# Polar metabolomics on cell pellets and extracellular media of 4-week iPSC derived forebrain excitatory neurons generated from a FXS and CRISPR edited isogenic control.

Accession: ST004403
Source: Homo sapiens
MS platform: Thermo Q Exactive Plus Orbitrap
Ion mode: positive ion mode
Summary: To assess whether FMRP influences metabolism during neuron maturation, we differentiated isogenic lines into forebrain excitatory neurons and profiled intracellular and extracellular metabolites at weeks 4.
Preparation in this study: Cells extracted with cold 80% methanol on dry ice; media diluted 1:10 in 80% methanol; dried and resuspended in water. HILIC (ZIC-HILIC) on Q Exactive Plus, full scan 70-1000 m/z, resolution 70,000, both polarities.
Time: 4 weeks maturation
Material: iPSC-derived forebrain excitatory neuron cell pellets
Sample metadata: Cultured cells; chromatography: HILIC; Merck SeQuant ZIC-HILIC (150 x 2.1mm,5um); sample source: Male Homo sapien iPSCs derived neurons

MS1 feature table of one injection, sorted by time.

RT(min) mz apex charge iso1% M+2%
2.05 726.541 3.7e5 - - -
2.05 277.216 3.5e5 - - -
2.05 335.279 3.3e5 - - -
2.05 251.200 3.1e5 - - -
2.08 413.176 1.1e6 - - -
2.08 430.203 1.0e6 - - -
2.08 358.222 9.4e5 - - -
2.08 211.133 8.2e5 - - -
2.08 796.583 8.1e5 1 60 -
2.08 125.096 8.1e5 - - -
2.08 334.186 7.9e5 - - -
2.08 692.443 7.6e5 - - -
2.08 269.174 7.4e5 - - -
2.08 742.573 6.8e5 1 60 -
2.08 209.153 6.8e5 - - -
2.08 636.399 6.5e5 - - -
2.08 460.269 6.5e5 - - -
2.08 253.180 6.2e5 - - -
2.08 428.337 6.1e5 - - -
2.08 107.086 6.0e5 - - -
2.08 332.207 5.9e5 - - -
2.08 755.541 5.9e5 - - -
2.08 814.627 5.8e5 - - -
2.08 355.154 5.8e5 - - -
2.08 678.506 5.6e5 - - -
2.08 171.102 5.5e5 - - -
2.08 209.060 5.5e5 - - -
2.08 225.149 5.4e5 - - -
2.08 151.112 5.3e5 - - -
2.08 131.086 5.3e5 - - -
2.08 237.185 5.2e5 - - -
2.08 474.248 4.9e5 - - -
2.08 251.164 4.6e5 - - -
2.08 149.133 4.5e5 - - -
2.08 137.060 4.5e5 - - -
2.08 358.201 4.1e5 - - -
2.08 235.133 4.0e5 - - -
2.08 790.620 3.9e5 - - -
2.08 81.070 3.8e5 - - -
2.08 736.467 3.7e5 - - -
2.08 767.577 3.4e5 - - -
2.08 78.504 3.3e5 - - -
2.08 279.195 3.0e5 - - -
2.10 195.138 1.1e6 - - -
2.10 251.128 1.1e6 - - -
2.10 137.096 1.0e6 - - -
2.10 592.372 1.0e6 - - -
2.10 272.186 9.5e5 - - -
2.10 155.107 9.0e5 - - -
2.10 181.122 8.5e5 - - -
2.10 99.081 8.4e5 - - -
2.10 147.065 8.0e5 - - -
2.10 346.222 7.6e5 - - -
2.10 530.287 7.5e5 - - -
2.10 360.238 7.3e5 - - -
2.10 392.227 6.7e5 - - -
2.10 93.070 6.4e5 - - -
2.10 239.164 6.1e5 - - -
2.10 163.075 6.0e5 - - -
2.10 98.985 6.0e5 - - -
2.10 689.559 5.9e5 - - -
2.10 223.133 5.7e5 - - -
2.10 729.590 5.7e5 1 61 -
2.10 253.143 5.0e5 - - -
2.10 301.164 4.9e5 - - -
2.10 213.148 4.9e5 - - -
2.10 175.112 4.8e5 - - -
2.10 221.154 4.7e5 - - -
2.10 83.050 4.4e5 - - -
2.10 449.347 3.9e5 - - -
2.10 175.075 3.8e5 - - -
2.10 135.081 3.8e5 - - -
2.10 161.132 3.7e5 - - -
2.10 285.170 3.7e5 - - -
2.10 159.080 3.7e5 - - -
2.10 244.154 3.6e5 - - -
2.10 133.101 3.5e5 - - -
2.10 271.190 3.5e5 - - -
2.12 416.266 1.1e6 - - -
2.12 274.165 1.0e6 - - -
2.12 237.133 9.7e5 - - -
2.12 87.045 7.8e5 - - -
2.12 372.240 7.3e5 - - -
2.12 127.076 7.2e5 - - -
2.12 939.278 6.3e5 - - -
2.12 129.055 6.3e5 - - -
2.12 701.559 6.3e5 - - -
2.12 153.091 6.1e5 - - -
2.12 193.122 6.0e5 - - -
2.12 309.227 6.0e5 - - -
2.12 219.102 5.7e5 - - -
2.12 768.589 5.5e5 - - -
2.12 372.217 5.2e5 - - -
2.12 309.206 5.2e5 - - -
2.12 92.037 5.0e5 - - -
2.12 147.117 4.7e5 - - -
2.12 207.138 4.3e5 - - -
2.12 140.011 3.7e5 - - -
2.12 211.169 3.7e5 - - -
2.12 113.096 3.4e5 - - -
2.15 210.170 9.1e5 - - -
2.15 71.051 8.9e5 - - -
2.15 485.358 8.2e5 - - -
2.15 745.592 4.9e5 - - -
2.15 218.126 4.0e5 - - -
2.17 720.553 1.1e6 1 48 -
2.17 179.128 1.0e6 - - -
2.17 193.144 7.8e5 - - -
2.17 300.217 6.1e5 - - -
2.17 209.117 5.9e5 - - -
2.17 675.543 5.6e5 - - -
2.17 237.148 4.7e5 - - -
2.17 348.238 4.2e5 - - -
2.17 124.084 3.8e5 - - -
2.17 755.575 3.7e5 - - -
2.20 492.126 9.6e5 - - -
2.20 284.186 9.2e5 - - -
2.20 386.275 5.5e5 - - -
2.20 449.236 5.3e5 - - -
2.20 197.117 5.0e5 - - -
2.20 131.070 4.9e5 - - -
2.20 425.157 4.8e5 - - -
2.20 366.248 3.8e5 - - -
2.20 378.248 3.3e5 - - -
2.22 279.093 9.8e5 - - -
2.22 139.112 9.4e5 - - -
2.22 296.206 8.3e5 - - -
2.22 748.582 6.5e5 - - -
2.22 334.222 5.4e5 - - -
2.22 747.608 5.3e5 - - -
2.22 460.311 4.9e5 - - -
2.22 251.185 3.8e5 - - -
2.24 408.187 1.2e6 - - -
2.24 522.356 1.2e6 - - -
2.24 524.371 1.1e6 - - -
2.24 334.237 1.1e6 - - -
2.24 298.222 1.0e6 - - -
2.24 672.408 9.7e5 - - -
2.24 372.259 9.6e5 - - -
2.24 336.202 8.9e5 - - -
2.24 352.233 8.8e5 - - -
2.24 716.435 8.7e5 2 53 -
2.24 144.102 8.6e5 - - -
2.24 314.217 8.0e5 - - -
2.24 139.075 7.6e5 - - -
2.24 205.155 6.9e5 - - -
2.24 694.421 6.6e5 2 63 -
2.24 416.285 6.1e5 - - -
2.24 813.683 5.9e5 - - -
2.24 240.210 5.7e5 - - -
2.24 628.382 5.7e5 2 88 -
2.24 648.379 5.6e5 - - -
2.24 780.589 5.5e5 - - -
2.24 604.353 5.3e5 - - -
2.24 241.143 4.8e5 - - -
2.24 235.154 4.6e5 - - -
2.24 306.191 4.2e5 - - -
2.24 290.160 4.1e5 - - -
2.24 229.144 3.9e5 - - -
2.24 125.060 3.8e5 - - -
2.24 782.474 3.7e5 - - -
2.27 371.327 1.1e6 - - -
2.27 220.133 1.0e6 - - -
2.27 169.086 9.5e5 - - -
2.27 272.258 8.2e5 - - -
2.27 101.060 8.0e5 - - -
2.27 320.207 7.9e5 - - -
2.27 606.369 7.9e5 - - -
2.27 141.091 7.4e5 - - -
2.27 109.065 6.4e5 - - -
2.27 562.343 6.3e5 2 80 -
2.27 364.233 6.2e5 - - -
2.27 311.206 5.9e5 - - -
2.27 230.248 5.8e5 - - -
2.27 705.583 4.9e5 - - -
2.27 147.080 4.9e5 - - -
2.27 239.128 4.6e5 - - -
2.27 262.165 4.6e5 - - -
2.27 276.180 4.5e5 - - -
2.27 360.202 4.0e5 - - -
2.27 205.122 3.7e5 - - -
2.27 165.127 3.5e5 - - -
2.27 340.157 3.3e5 - - -
2.29 650.396 7.4e5 2 82 -
2.29 494.324 6.3e5 - - -
2.29 738.447 6.2e5 - - -
2.29 516.301 4.4e5 - - -
2.29 760.962 3.8e5 - - -
2.29 324.202 3.8e5 - - -
2.29 402.269 3.6e5 - - -
2.29 290.196 3.3e5 - - -
2.29 350.217 3.2e5 - - -
2.31 584.356 7.1e5 2 60 -
2.31 358.243 6.5e5 - - -
2.31 216.196 5.2e5 - - -
2.31 198.185 4.8e5 - - -
2.31 540.330 4.6e5 - - -
2.31 702.542 4.5e5 - - -
2.31 814.687 4.1e5 - - -
2.31 195.102 3.4e5 - - -
2.31 117.103 2.8e5 - - -
2.34 231.120 8.1e5 - - -
2.34 145.101 3.1e5 - - -
2.36 309.148 1.0e6 - - -
2.36 240.232 1.0e6 - - -
2.36 417.154 6.8e5 - - -
2.36 297.191 4.5e5 - - -
2.36 434.181 4.3e5 - - -
2.36 120.081 4.2e5 - - -
2.36 462.212 3.5e5 - - -
2.36 288.180 3.5e5 - - -
2.38 161.129 8.7e5 - - -
2.38 212.165 7.8e5 - - -
2.38 100.076 7.6e5 - - -
2.38 260.149 4.7e5 - - -
2.38 255.122 4.4e5 - - -
2.38 254.139 3.8e5 - - -
2.38 185.117 3.2e5 - - -
2.38 243.122 2.5e5 - - -
2.41 183.102 1.2e6 - - -
2.41 544.233 1.1e6 - - -
2.41 556.233 1.1e6 - - -
2.41 86.061 9.5e5 - - -
2.41 121.086 9.2e5 - - -
2.41 280.154 8.6e5 - - -
2.41 186.113 8.3e5 - - -
2.41 327.201 8.3e5 - - -
2.41 488.154 8.1e5 - - -
2.41 239.140 7.6e5 - - -
2.41 221.170 5.9e5 - - -
2.41 198.149 5.4e5 - - -
2.41 218.139 5.3e5 - - -
2.41 244.118 4.3e5 - - -
2.41 219.057 4.1e5 - - -
2.41 201.112 3.9e5 - - -
2.41 149.023 3.8e5 - - -
2.41 231.170 3.7e5 - - -
2.41 200.128 3.4e5 - - -
2.41 196.097 3.3e5 - - -
2.41 147.065 3.0e5 - - -
2.41 85.065 2.9e5 - - -
2.41 191.139 2.6e5 - - -
2.41 77.060 2.3e5 - - -
2.41 258.170 2.3e5 - - -
2.41 230.139 2.1e5 - - -
2.41 216.123 2.1e5 - - -
2.41 142.123 1.8e5 - - -
2.43 256.175 1.1e6 - - -
2.43 192.160 9.8e5 - - -
2.43 200.092 9.0e5 - - -
2.43 159.117 7.1e5 - - -
2.43 225.999 6.4e5 - - -
2.43 147.113 4.1e5 - - -
2.43 199.097 4.1e5 - - -
2.43 228.123 3.7e5 - - -
2.43 229.155 3.7e5 - - -
2.43 198.113 3.6e5 - - -
2.43 194.081 3.5e5 - - -
2.43 172.097 3.3e5 - - -
2.43 156.102 3.3e5 - - -
2.43 187.094 2.7e5 - - -
2.43 164.067 2.7e5 - - -
2.43 180.102 2.5e5 - - -
2.43 340.260 2.4e5 - - -
2.43 240.123 2.3e5 - - -
2.43 258.134 2.0e5 - - -
2.46 131.086 6.1e5 - - -
2.46 166.086 6.0e5 - - -
2.46 158.118 4.4e5 - - -
2.46 206.058 4.4e5 - - -
2.46 172.133 3.9e5 - - -
2.46 194.118 3.1e5 - - -
2.46 162.100 2.9e5 - - -
2.46 174.149 2.6e5 - - -
2.46 267.145 2.4e5 - - -
2.46 193.086 2.0e5 - - -
2.46 187.144 1.9e5 - - -
2.48 165.076 1.1e6 - - -
2.48 104.071 1.0e6 - - -
2.48 323.110 7.2e5 - - -
2.48 422.084 6.8e5 - - -
2.48 142.086 4.5e5 - - -
2.48 301.128 4.0e5 - - -
2.48 182.058 3.8e5 - - -
2.48 190.108 3.6e5 - - -
2.48 323.089 3.5e5 - - -
2.48 269.226 2.6e5 - - -
2.48 136.022 2.4e5 - - -
2.48 142.159 2.3e5 - - -
2.48 122.097 2.1e5 - - -
2.48 126.092 1.8e5 - - -
2.50 192.077 7.6e5 - - -
2.50 212.149 3.0e5 - - -
2.50 444.066 1.2e5 - - -
2.55 155.118 2.5e5 - - -
2.57 281.107 1.1e5 - - -
2.57 755.539 6.6e4 - - -
2.62 787.668 9.2e4 - - -
2.65 163.133 7.1e4 - - -
2.67 128.144 7.6e4 - - -
2.69 160.076 9.5e4 - - -
2.69 268.177 7.2e4 - - -
2.69 133.076 6.8e4 - - -
2.72 181.026 5.5e5 - - -
2.72 368.425 4.4e5 1 31 -
2.72 170.118 3.0e5 - - -
2.72 152.082 3.0e5 - - -
2.72 87.100 2.4e5 - - -
2.72 708.511 1.4e5 - - -
2.72 312.362 1.4e5 - - -
2.72 340.394 1.4e5 - - -
2.72 848.768 8.6e4 - - -
2.72 226.084 7.8e4 - - -
2.72 137.065 7.0e4 - - -
2.72 154.123 6.1e4 - - -
2.74 289.162 3.2e5 - - -
2.74 207.107 2.4e5 - - -
2.74 305.136 2.3e5 - - -
2.74 360.128 1.9e5 - - -
2.74 245.136 1.7e5 - - -
2.74 794.723 8.5e4 - - -
2.74 820.737 8.3e4 - - -
2.74 808.737 7.9e4 - - -
2.74 127.050 7.6e4 - - -
2.76 131.118 8.8e5 - - -
2.76 269.211 6.5e4 - - -
2.79 346.310 1.5e5 - - -
2.79 255.145 1.2e5 - - -
2.79 332.311 6.5e4 - - -
2.84 139.095 1.1e5 - - -
2.86 206.139 6.7e5 1 12 -
2.86 136.087 5.2e5 1 10 -
2.86 168.123 4.1e5 - - -
2.86 173.079 9.7e4 - - -
2.86 270.315 7.5e4 - - -
2.86 107.071 6.8e4 - - -
2.86 118.069 5.7e4 - - -
2.86 849.772 4.8e4 - - -
2.86 228.146 4.8e4 - - -
2.91 225.111 2.5e5 - - -
2.91 120.066 1.8e5 - - -
2.91 285.335 7.6e4 - - -
2.91 167.107 6.3e4 - - -
2.91 212.033 5.6e4 - - -
2.91 162.076 4.9e4 - - -
2.93 102.128 5.9e5 - - -
2.93 125.071 4.6e5 - - -
2.93 876.800 6.4e4 - - -
2.93 284.961 6.0e4 - - -
2.96 208.154 1.4e5 - - -
2.96 71.074 9.9e4 - - -
2.98 304.300 5.0e5 1 26 -
2.98 105.111 2.3e5 - - -
2.98 822.753 9.4e4 - - -
2.98 181.097 6.3e4 - - -
2.98 223.015 5.4e4 - - -
2.98 198.124 5.3e4 - - -
2.98 262.165 4.7e4 - - -
3.00 298.097 4.2e5 - - -
3.00 96.045 1.9e5 - - -
3.00 126.078 1.5e5 - - -
3.00 139.075 9.0e4 - - -
3.00 139.062 7.1e4 - - -
3.00 119.061 6.3e4 - - -
3.00 560.471 5.7e4 - - -
3.00 84.064 5.3e4 - - -
3.03 318.279 9.1e4 - - -
3.03 234.185 6.7e4 - - -
3.05 113.108 1.2e6 - - -
3.05 157.170 5.4e5 1 11 -
3.05 296.044 1.5e5 - - -
3.05 187.097 1.1e5 - - -
3.05 146.060 7.5e4 - - -
3.05 365.207 6.4e4 - - -
3.05 212.165 6.2e4 - - -
3.05 185.129 5.5e4 - - -
3.05 290.123 5.3e4 - - -
3.07 355.063 1.7e5 - - -
3.07 221.017 1.3e5 - - -
3.07 192.102 6.4e4 - - -
3.07 298.042 6.4e4 - - -
3.07 191.180 6.3e4 - - -
3.07 836.769 5.5e4 - - -
3.07 183.088 5.4e4 - - -
3.10 131.118 1.0e6 1 8 -
3.10 284.331 2.1e5 - - -
3.10 550.628 8.3e4 - - -
3.10 113.060 6.4e4 - - -
3.10 184.133 5.8e4 - - -
3.10 150.091 5.0e4 - - -
3.12 89.071 1.8e5 - - -
3.12 178.109 1.5e5 - - -
3.12 176.118 1.2e5 - - -
3.12 235.119 1.1e5 - - -
3.12 213.160 8.1e4 - - -
3.12 256.300 7.7e4 - - -
3.12 125.091 6.9e4 - - -
3.12 309.227 6.2e4 - - -
3.12 124.051 5.2e4 - - -
3.12 214.099 4.6e4 - - -
